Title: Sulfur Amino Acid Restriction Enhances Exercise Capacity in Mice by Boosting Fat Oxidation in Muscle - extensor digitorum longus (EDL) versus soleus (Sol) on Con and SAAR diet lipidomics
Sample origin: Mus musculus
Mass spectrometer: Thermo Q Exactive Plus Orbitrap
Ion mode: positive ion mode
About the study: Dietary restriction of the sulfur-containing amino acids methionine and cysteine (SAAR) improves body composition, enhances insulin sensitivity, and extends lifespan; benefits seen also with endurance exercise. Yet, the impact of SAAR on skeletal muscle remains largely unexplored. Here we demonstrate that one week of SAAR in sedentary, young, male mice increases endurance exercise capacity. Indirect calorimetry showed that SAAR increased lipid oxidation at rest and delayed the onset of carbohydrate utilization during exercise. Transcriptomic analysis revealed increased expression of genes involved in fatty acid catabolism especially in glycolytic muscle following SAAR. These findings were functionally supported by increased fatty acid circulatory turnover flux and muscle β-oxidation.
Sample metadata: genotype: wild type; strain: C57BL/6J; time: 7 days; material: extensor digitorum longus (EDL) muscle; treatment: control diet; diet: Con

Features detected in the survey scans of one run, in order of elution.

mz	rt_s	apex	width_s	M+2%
793.051	809	1.8e5	8	-
647.421	810	1.1e6	10	12
790.557	810	3.9e5	13	-
412.318	810	3.7e5	13	-
445.367	810	3.6e5	21	-
524.373	810	3.0e5	13	-
435.394	810	2.6e5	10	-
564.428	810	2.4e5	13	-
591.570	810	2.1e5	14	-
463.425	810	1.5e5	10	-
368.351	810	1.5e5	10	-
521.529	812	1.1e6	13	-
489.441	812	5.8e5	11	-
731.926	812	5.7e5	10	-
664.489	812	3.8e5	11	-
416.388	812	3.7e5	10	-
805.642	812	1.7e5	6	-
620.633	812	1.5e5	7	-
731.916	813	6.2e5	10	-
733.180	813	4.7e5	15	17
649.401	813	3.9e5	11	-
849.668	813	2.5e5	11	-
733.189	815	6.2e5	13	13
743.542	815	5.3e5	10	-
790.606	815	4.7e5	14	-
755.036	815	3.3e5	8	-
791.560	815	2.4e5	13	-
819.655	815	1.8e5	11	-
425.361	816	4.3e5	25	-
700.570	816	2.0e5	7	-
750.505	817	9.1e5	11	-
770.509	817	7.1e5	14	-
840.549	817	5.3e5	11	-
902.565	817	2.4e5	10	-
865.662	817	2.2e5	13	-
858.502	817	1.8e5	8	-
711.639	817	1.6e5	14	-
411.382	817	1.5e5	7	-
816.550	819	4.4e5	10	-
720.497	819	4.3e5	10	19
981.858	819	2.0e5	14	-
642.317	819	1.9e5	10	-
830.734	819	1.6e5	8	-
654.258	820	8.7e5	6	-
699.639	820	7.4e5	10	-
649.302	820	4.9e5	8	-
819.737	820	2.2e5	10	-
359.204	820	2.1e5	13	-
491.392	820	2.1e5	7	-
716.666	820	1.7e5	7	-
427.393	820	1.7e5	13	-
377.214	820	1.5e5	11	-
822.599	822	1.1e6	8	16
647.502	822	3.7e5	8	-
423.419	822	3.2e5	8	-
790.702	822	2.9e5	7	-
739.573	822	2.6e5	21	-
663.452	822	2.5e5	14	-
360.323	822	2.4e5	10	-
756.696	822	2.3e5	10	-
464.373	822	2.3e5	10	-
414.269	822	2.1e5	7	-
516.425	822	2.1e5	7	-
762.599	822	2.1e5	6	-
797.687	822	2.1e5	13	-
747.600	822	2.0e5	7	-
466.258	822	1.9e5	14	-
755.742	822	1.6e5	8	-
769.757	822	1.6e5	11	-
647.482	822	1.4e5	13	-
694.458	823	8.9e5	7	-
713.655	823	7.0e5	7	-
385.345	823	3.0e5	6	-
691.313	823	2.9e5	6	-
777.717	823	1.6e5	10	-
905.637	823	1.5e5	7	-
844.525	826	7.0e5	17	-
864.621	826	5.1e5	7	-
690.541	826	3.8e5	12	-
806.829	827	1.2e6	7	-
808.299	827	1.0e6	14	-
817.556	827	8.6e5	11	-
879.658	828	4.5e5	17	-
808.767	828	3.3e5	11	-
764.556	828	3.0e5	11	-
759.239	831	5.9e5	12	-
776.523	831	5.7e5	11	-
923.685	831	4.1e5	12	-
806.307	831	3.9e5	12	-
794.060	831	2.8e5	15	-
757.906	833	5.7e5	12	-
759.231	833	4.1e5	17	-
781.876	834	6.3e5	8	-
855.657	834	2.2e5	11	-
821.527	834	1.8e5	7	-
899.682	834	1.7e5	6	-
806.907	834	1.6e5	12	-
783.269	835	6.3e5	11	-
814.571	835	3.1e5	10	-
806.065	835	2.8e5	7	-
